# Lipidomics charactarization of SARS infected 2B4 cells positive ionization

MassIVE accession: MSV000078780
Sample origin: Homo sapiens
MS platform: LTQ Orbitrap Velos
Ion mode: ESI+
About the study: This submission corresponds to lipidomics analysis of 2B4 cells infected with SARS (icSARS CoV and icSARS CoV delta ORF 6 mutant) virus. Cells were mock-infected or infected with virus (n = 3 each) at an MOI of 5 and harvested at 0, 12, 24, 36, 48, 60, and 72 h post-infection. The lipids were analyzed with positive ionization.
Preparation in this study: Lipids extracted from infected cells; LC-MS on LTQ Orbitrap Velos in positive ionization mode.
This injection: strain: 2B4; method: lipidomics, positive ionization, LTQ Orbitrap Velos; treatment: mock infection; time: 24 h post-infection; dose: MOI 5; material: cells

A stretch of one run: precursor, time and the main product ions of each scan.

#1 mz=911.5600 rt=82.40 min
mass/charge:
651.6238, 282.9917, 629.6843, 650.5906, 649.5828, 669.6755, 509.4520
rel. int.:
100, 28, 16, 10, 9, 5, 4

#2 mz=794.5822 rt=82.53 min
mass/charge:
653.5481, 523.5215, 184.0382, 735.6514, 549.5839, 521.5278, 535.5448, 776.4692, 777.5088, 551.5669, 495.5284, 537.5667, 198.9856, 611.6321, 463.2764, 736.6699, 438.2617, 563.5999, 555.6923, 526.3191, 457.2643, 464.2928, 734.5852, 522.5573, 671.5679, 459.2959, 614.7151, 493.5339, 185.0832, 618.6283, 615.7485, 577.5125, 752.5184
rel. int.:
100, 92, 64, 42, 37, 33, 18, 17, 14, 10, 10, 10, 7, 7, 6, 6, 5, 5, 5, 4, 4, 4, 4, 4, 4, 4, 4, 4, 4, 3, 3, 3, 3

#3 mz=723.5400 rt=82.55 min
mass/charge:
599.5165, 706.5980, 705.6016, 664.6544, 365.3664, 364.4347, 577.5077, 249.2404, 360.3828, 608.5002, 625.6987, 663.4755, 714.5976, 597.5154, 270.2647, 359.3698
rel. int.:
100, 15, 13, 10, 10, 8, 7, 6, 5, 5, 5, 4, 4, 4, 3, 3

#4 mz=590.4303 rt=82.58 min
mass/charge:
573.4358, 572.5181, 283.2139, 530.7308, 529.5913, 247.3131, 554.5668
rel. int.:
100, 19, 8, 8, 4, 3, 3

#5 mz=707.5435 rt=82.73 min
mass/charge:
184.0322, 185.0148, 689.6985, 595.5621, 690.7062, 665.1635, 592.6899, 583.5841, 581.4407, 698.9191, 373.3359
rel. int.:
100, 29, 14, 7, 6, 6, 6, 5, 5, 5, 3

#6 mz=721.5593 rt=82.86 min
mass/charge:
184.0852, 595.5076, 661.6040, 704.6002, 606.4600, 597.5068, 703.5894, 596.4260, 184.9262, 469.4893, 598.6924, 685.5322, 665.6114, 678.7016, 659.6807, 580.6882, 454.3447, 611.5823, 393.4307, 268.2628, 635.8765, 592.4500, 535.6804, 594.5457, 517.4693, 632.4369, 609.6069, 600.1206, 649.1730
rel. int.:
100, 81, 81, 53, 43, 27, 24, 12, 12, 10, 8, 7, 7, 6, 6, 6, 5, 5, 5, 4, 4, 4, 4, 4, 4, 4, 4, 3, 3

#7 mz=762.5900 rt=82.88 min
mass/charge:
184.0262, 185.0153, 577.6942, 762.6011, 186.0291, 378.3089, 621.5187, 744.6204, 475.3992
rel. int.:
100, 24, 14, 10, 8, 6, 5, 4, 3

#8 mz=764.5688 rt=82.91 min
mass/charge:
623.5898, 493.4918, 521.5298, 378.3896, 184.0445, 747.5981, 746.6557, 705.6325, 387.4716, 491.4586, 603.6783, 408.8459, 578.6354, 722.5554, 659.4485, 185.0856, 527.3483, 405.4406, 652.7291, 605.8497, 553.5781, 467.4550, 704.5156, 323.1810, 547.5139, 729.6865, 734.6757, 437.2670, 579.6217, 702.2543, 277.2546, 352.3627
rel. int.:
100, 50, 34, 22, 21, 18, 16, 15, 14, 10, 7, 6, 6, 6, 6, 5, 5, 5, 5, 4, 4, 4, 4, 4, 4, 4, 4, 3, 3, 3, 3, 3

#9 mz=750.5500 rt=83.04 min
mass/charge:
364.2416, 390.2818, 387.3025, 732.6915, 392.3558, 361.2476, 609.5691, 707.6414, 365.3395, 626.6388, 666.2941, 184.0775, 414.2797, 741.3539, 359.3481
rel. int.:
100, 85, 52, 48, 41, 29, 20, 16, 9, 7, 4, 4, 3, 3, 3

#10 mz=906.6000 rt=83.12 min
mass/charge:
605.5455, 821.6833, 607.7812, 770.7165, 889.7534, 646.6279, 287.0985, 577.5333, 633.7392, 888.7612, 603.7614, 579.7329, 606.7781, 283.2271, 624.0820, 626.5443, 634.9491, 784.7198, 647.7071, 747.6078, 661.7262, 789.9244, 609.6849, 775.8779, 578.9872, 507.5930, 848.7021, 805.5479, 638.5267, 774.6589, 601.5629, 451.6765, 769.8098, 782.6396, 808.9520, 748.2738
rel. int.:
100, 99, 87, 33, 29, 25, 25, 25, 23, 22, 18, 18, 18, 14, 12, 12, 11, 11, 11, 11, 11, 10, 10, 9, 9, 9, 9, 8, 8, 8, 7, 7, 7, 7, 7, 7

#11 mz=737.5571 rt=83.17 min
mass/charge:
263.2126, 719.7513, 601.8499, 184.1416, 613.4583, 663.4237, 591.7310, 377.3566, 664.3851, 677.5267, 625.6470, 671.8855, 475.3878, 468.3272, 367.2304, 718.9061, 378.3028, 235.1019, 277.1776, 650.5994, 219.1004, 509.5452, 632.5975, 245.2802, 689.4595, 554.6109, 181.0466, 495.3262, 419.3528, 681.5455, 701.8141, 211.0191, 506.4846, 387.3842, 429.1636, 360.1839
rel. int.:
100, 38, 36, 30, 26, 24, 22, 16, 15, 14, 14, 14, 13, 12, 11, 11, 10, 9, 9, 9, 8, 8, 8, 7, 7, 7, 7, 7, 7, 7, 7, 6, 6, 6, 6, 6

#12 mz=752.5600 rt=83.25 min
mass/charge:
392.2856, 361.3356, 734.5704, 364.3591, 389.3807, 611.6426, 709.6234
rel. int.:
100, 25, 18, 13, 7, 6, 5

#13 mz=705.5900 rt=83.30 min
mass/charge:
184.0371, 579.3785, 687.6191, 184.9697, 580.5469, 453.3398
rel. int.:
100, 26, 10, 9, 4, 4

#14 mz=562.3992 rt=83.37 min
mass/charge:
544.5849, 545.4254, 313.2576, 325.3460, 535.0015, 553.3749, 413.2835, 547.3839, 282.2788, 279.2205, 430.9937, 550.1662, 149.1871, 147.0384, 277.1051, 503.4616, 265.1077, 518.0859, 252.1488, 182.1059, 516.5584, 287.9815, 451.4160, 345.3677, 292.3643, 506.2086, 488.2454, 220.1671, 227.8752, 221.0846, 416.3062, 483.4010, 339.2121, 421.1991, 236.2638, 270.2852
rel. int.:
100, 80, 41, 37, 33, 33, 26, 23, 22, 21, 20, 19, 17, 15, 14, 14, 14, 14, 13, 12, 11, 11, 11, 10, 9, 9, 8, 8, 7, 7, 7, 6, 6, 6, 6, 6

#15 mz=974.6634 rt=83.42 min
mass/charge:
655.7399, 627.5914, 843.6859, 756.8206, 737.6063, 957.6579, 889.5891, 892.7592, 714.4946, 687.6001, 505.4047, 710.6503, 844.6761, 575.6571, 653.9014, 617.5023, 629.9074, 914.5774, 370.3459, 605.2209, 855.4905, 885.6465, 294.2621, 837.5582, 942.0938, 793.8041, 938.0835, 552.1853, 842.7588, 916.6419, 427.3852, 624.8897, 703.8077, 620.6922, 792.7318, 838.7053
rel. int.:
100, 60, 31, 26, 23, 23, 21, 18, 18, 17, 16, 14, 13, 13, 12, 11, 10, 10, 10, 10, 10, 9, 9, 9, 9, 9, 8, 7, 7, 7, 6, 6, 6, 6, 6, 6

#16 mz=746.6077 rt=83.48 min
mass/charge:
605.5500, 183.9854, 703.5932, 704.6183
rel. int.:
100, 68, 17, 3

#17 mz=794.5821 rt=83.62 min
mass/charge:
653.5712, 184.0509, 523.5679, 521.5038, 735.6040, 549.5411, 551.4500, 535.5751, 457.2513, 495.3877, 777.6703, 537.4982, 776.6066, 459.4522, 522.7297, 577.5940, 734.9872, 509.4467, 736.5378, 614.6974, 563.5652, 235.9931, 552.8245, 199.0239, 654.6644, 437.2310, 264.2170, 786.7007
rel. int.:
100, 59, 59, 43, 35, 34, 22, 19, 15, 14, 11, 9, 8, 7, 7, 6, 6, 5, 5, 5, 4, 4, 4, 4, 4, 3, 3, 3

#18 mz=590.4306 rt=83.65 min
mass/charge:
573.4323, 572.4722, 582.0026, 548.1445, 530.7349, 522.2596, 353.3615
rel. int.:
100, 15, 10, 4, 4, 4, 3

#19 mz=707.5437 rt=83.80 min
mass/charge:
184.1127, 185.0679, 581.2982, 689.7308, 592.4688, 561.5495, 351.8701, 657.5143, 583.5495, 275.1696, 362.3882, 688.2352, 630.6907
rel. int.:
100, 27, 10, 6, 6, 5, 5, 5, 4, 4, 4, 3, 3

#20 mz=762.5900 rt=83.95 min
mass/charge:
184.0506, 577.5911, 185.0105, 186.1388, 378.4294, 621.5732, 719.6122
rel. int.:
100, 23, 19, 8, 7, 5, 3

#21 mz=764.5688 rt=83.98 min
mass/charge:
623.6314, 184.0294, 746.8380, 493.4410, 378.3355, 627.6743, 705.5447, 605.6163, 521.5301, 721.5756, 579.5985, 404.3024, 577.6133, 547.5259, 186.0992, 392.3264, 507.5768, 504.4785, 703.6040, 629.6829, 658.0251, 640.5532, 649.5306, 406.3129, 749.9792, 523.6892, 185.0814, 677.5143, 286.2419, 483.5663, 187.1376, 680.2988, 437.4066
rel. int.:
100, 33, 26, 22, 20, 19, 17, 16, 14, 11, 9, 7, 7, 7, 7, 6, 6, 6, 5, 5, 5, 4, 4, 4, 4, 4, 3, 3, 3, 3, 3, 3, 3

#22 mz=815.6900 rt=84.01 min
mass/charge:
183.9899, 757.6739, 797.6272, 630.5576, 815.6899, 798.7076, 756.7327, 674.6404, 560.5274, 675.5770, 799.5571, 559.6995, 772.6109, 773.6708, 505.2721, 692.5422
rel. int.:
100, 31, 21, 20, 18, 12, 11, 8, 6, 6, 5, 5, 4, 3, 3, 3

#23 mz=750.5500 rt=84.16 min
mass/charge:
364.2276, 390.2542, 387.3785, 732.6639, 392.3314, 361.3530, 609.6163, 359.4207, 707.6030, 626.5755, 733.5892, 365.2340, 386.7486, 184.0530, 366.2485, 601.0453
rel. int.:
100, 69, 50, 37, 29, 14, 14, 10, 9, 7, 7, 4, 4, 4, 3, 3

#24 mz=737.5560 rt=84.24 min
mass/charge:
263.2335, 719.8160, 663.4580, 613.6182, 475.3652, 519.3475, 720.6641, 679.5816, 266.3239, 596.4910, 184.0360, 449.5105, 353.3198, 728.2757, 362.4268, 161.0766, 365.2609, 470.2438, 669.5060, 489.5324, 601.9866, 632.5169, 401.2253, 614.6036, 471.3617, 496.5441, 591.6189, 701.7861, 528.4828, 625.3935, 602.7742, 437.6796, 549.6060, 639.5720, 420.4155, 692.7937
rel. int.:
100, 34, 31, 29, 26, 23, 23, 19, 17, 17, 14, 12, 12, 11, 11, 10, 10, 9, 9, 9, 9, 8, 8, 8, 8, 8, 7, 7, 7, 7, 6, 6, 6, 6, 6, 6

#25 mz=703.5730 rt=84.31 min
mass/charge:
183.9961, 685.6697, 364.2540, 365.1957, 605.5151, 686.7105, 340.3809
rel. int.:
100, 21, 11, 8, 7, 4, 3

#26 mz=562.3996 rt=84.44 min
mass/charge:
544.5466, 527.1724, 530.5947, 554.2642, 279.2968, 520.9919, 485.2403, 280.3001, 532.5618, 545.6199, 431.4062, 346.1494, 425.4287, 553.2101, 399.2168, 543.6917, 306.3603, 305.3202, 519.0352, 511.4505, 424.3296, 400.8637, 387.2827, 546.7288, 507.1749, 256.1362, 506.1901, 452.3414, 339.3738, 217.1927, 508.3966, 523.9432, 326.3333, 218.1625, 255.1902, 405.3313
rel. int.:
100, 44, 36, 36, 34, 28, 28, 27, 26, 23, 22, 20, 20, 20, 18, 15, 14, 14, 13, 13, 12, 12, 12, 12, 12, 11, 11, 11, 11, 11, 11, 10, 10, 10, 10, 10

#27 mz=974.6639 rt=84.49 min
mass/charge:
957.8402, 703.8407, 843.7784, 889.6128, 627.7001, 812.2386, 629.6548, 348.2482, 655.5977, 652.5102, 375.4600, 673.7021, 320.3467, 813.7037, 888.6360, 632.8806, 649.7136, 736.1753, 640.7700, 303.1534, 892.8402, 957.0637, 262.9369, 675.6212, 938.8297, 691.8762, 528.8454, 709.5193, 689.7894, 599.7909, 768.7183, 714.5984, 737.0120, 301.2151
rel. int.:
100, 72, 66, 39, 31, 29, 28, 28, 27, 27, 25, 24, 24, 22, 20, 20, 20, 20, 18, 18, 17, 17, 16, 16, 15, 14, 13, 13, 12, 9, 8, 8, 7, 6

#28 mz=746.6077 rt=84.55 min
mass/charge:
605.5980, 184.0057, 703.4755, 704.6073, 728.2896, 729.3694
rel. int.:
100, 73, 16, 4, 3, 3

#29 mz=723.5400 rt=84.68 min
mass/charge:
599.6296, 706.5401, 705.7926, 663.5999, 625.5870, 364.3553, 664.4581, 680.5659, 249.2833, 577.6351, 601.3062, 600.4716
rel. int.:
100, 16, 16, 12, 12, 10, 10, 6, 5, 4, 4, 3

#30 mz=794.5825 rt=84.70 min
mass/charge:
653.5748, 523.5724, 184.0197, 549.5667, 735.5760, 521.5411, 551.5685, 495.5301, 777.7465, 537.5721, 736.6115, 535.5640, 776.6459, 614.7777, 509.5626, 652.7267, 457.1936, 522.4753, 577.6215, 635.6420, 536.7711, 759.6067, 459.3632, 198.9642
rel. int.:
100, 57, 57, 31, 27, 21, 17, 15, 11, 9, 9, 9, 7, 7, 6, 4, 4, 4, 4, 4, 3, 3, 3, 3

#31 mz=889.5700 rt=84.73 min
mass/charge:
629.6334, 505.2668, 758.6784, 804.7281, 627.3914, 871.7479, 628.5952, 282.9952, 590.6566, 872.8026, 607.6861, 831.7380, 772.5071, 603.5656, 285.0094, 284.0203, 605.5610, 606.5549, 617.6862, 407.2484, 562.7795, 774.6158, 638.1587, 829.8840, 871.1114, 487.1921, 576.6168, 845.5156, 578.7598, 573.4602, 305.2595, 644.5923, 771.6802, 506.0992, 618.6287, 855.9596
rel. int.:
100, 67, 65, 46, 35, 31, 27, 26, 23, 19, 17, 14, 14, 13, 13, 12, 10, 9, 9, 8, 8, 7, 7, 7, 7, 7, 7, 6, 6, 6, 6, 6, 6, 6, 6, 6

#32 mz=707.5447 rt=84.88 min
mass/charge:
184.0107, 185.0784, 663.2313, 689.6995, 581.4920, 592.4317, 609.3256, 566.7612
rel. int.:
100, 16, 7, 5, 5, 4, 3, 3

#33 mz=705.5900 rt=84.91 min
mass/charge:
184.0319, 579.4562, 687.6113, 184.8828, 453.3273
rel. int.:
100, 29, 11, 6, 3

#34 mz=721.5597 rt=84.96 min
mass/charge:
595.4261, 184.0899, 704.3586, 606.4691, 661.6314, 469.3312, 597.4564, 185.0213, 634.4868, 596.3821, 439.4260, 704.9919, 581.5212, 580.5806, 653.7421, 352.9689, 644.6123, 623.5957, 302.7311, 503.5746, 592.4540, 453.3784, 519.2670, 663.6123, 530.2039
rel. int.:
100, 86, 68, 48, 29, 14, 12, 10, 9, 9, 6, 5, 5, 5, 5, 5, 4, 4, 4, 4, 4, 4, 4, 3, 3

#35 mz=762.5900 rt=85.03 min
mass/charge:
184.0052, 185.0758, 577.6391, 186.0518, 378.3672, 720.8863, 719.5718
rel. int.:
100, 26, 18, 8, 6, 5, 3

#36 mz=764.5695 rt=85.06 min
mass/charge:
623.6180, 184.0371, 746.4925, 387.3488, 521.5035, 378.3535, 747.5898, 480.2914, 605.6677, 705.7545, 493.4386, 465.7161, 186.1375, 404.2756, 545.2824, 303.0844, 640.6681, 716.7025, 609.6035, 679.3358, 519.3434, 728.5507, 185.0623, 631.1855, 436.4939, 476.3058, 409.0994, 526.3611, 325.2819, 629.4977, 581.4504, 296.2406, 517.4466, 549.4578
rel. int.:
100, 33, 14, 14, 12, 11, 11, 9, 8, 8, 7, 6, 6, 5, 5, 5, 5, 5, 5, 5, 4, 4, 4, 4, 4, 4, 4, 3, 3, 3, 3, 3, 3, 3

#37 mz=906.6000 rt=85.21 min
mass/charge:
821.7186, 605.6732, 889.7610, 607.7006, 846.8746, 624.7921, 604.7017, 606.6406, 888.7361, 646.5723, 690.8251, 754.4656, 633.6639, 579.5021, 287.1061, 775.6290, 819.8646, 578.5484, 577.5435, 790.0081, 551.7056, 629.6838, 649.7062, 596.6219, 716.5037, 832.8483, 782.9443, 557.6462, 304.1767, 874.0315, 725.5626, 288.1912, 770.7553, 463.2651, 311.2772, 850.4570
rel. int.:
100, 93, 53, 43, 21, 20, 14, 13, 13, 11, 11, 11, 10, 10, 8, 8, 8, 7, 6, 6, 6, 6, 5, 5, 5, 5, 5, 5, 5, 5, 5, 4, 4, 4, 4, 4

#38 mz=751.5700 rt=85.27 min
mass/charge:
364.2239, 365.3661, 391.3385, 388.3462, 390.2847, 733.6395, 387.3227, 627.6408, 362.3352, 361.4200, 610.5471, 392.4839, 393.3757, 693.4745, 570.3980, 605.6705, 262.1056, 277.3279, 728.7217, 628.6013, 231.1254, 730.6384, 480.5566, 240.9456, 444.2380, 691.6982, 680.4798, 266.2413, 359.4133, 360.3273, 734.5546, 708.6285, 654.6246, 473.5099, 172.9966, 299.2087
rel. int.:
100, 97, 80, 78, 66, 51, 35, 35, 17, 14, 13, 12, 12, 12, 11, 10, 10, 9, 9, 9, 8, 7, 7, 7, 7, 7, 6, 6, 6, 6, 6, 5, 5, 5, 5, 5

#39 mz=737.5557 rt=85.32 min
mass/charge:
263.2515, 719.6464, 663.4744, 601.6931, 186.1548, 625.5574, 613.6063, 184.2187, 720.5900, 597.3803, 453.4663, 677.4633, 303.3701, 475.2112, 445.2855, 379.2078, 664.5698, 367.1789, 321.1619, 184.9692, 577.4261, 659.0938, 466.2288, 607.5336, 359.1851, 583.5125, 441.2068, 291.3297, 561.2660, 408.3275, 215.2639, 481.3396, 459.4506, 609.1111, 493.4630, 484.7556
rel. int.:
100, 31, 17, 17, 13, 12, 10, 9, 9, 9, 9, 9, 9, 7, 7, 7, 6, 6, 6, 6, 6, 5, 5, 5, 4, 4, 4, 4, 4, 4, 4, 4, 4, 4, 4, 3

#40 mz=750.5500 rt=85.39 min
mass/charge:
364.3145, 390.2795, 387.2636, 732.6122, 392.3289, 361.2344, 609.6696, 707.5087, 359.3035, 365.2975, 626.6531, 183.9772, 733.5673, 388.1026
rel. int.:
100, 55, 50, 49, 28, 15, 11, 8, 7, 6, 6, 5, 4, 3
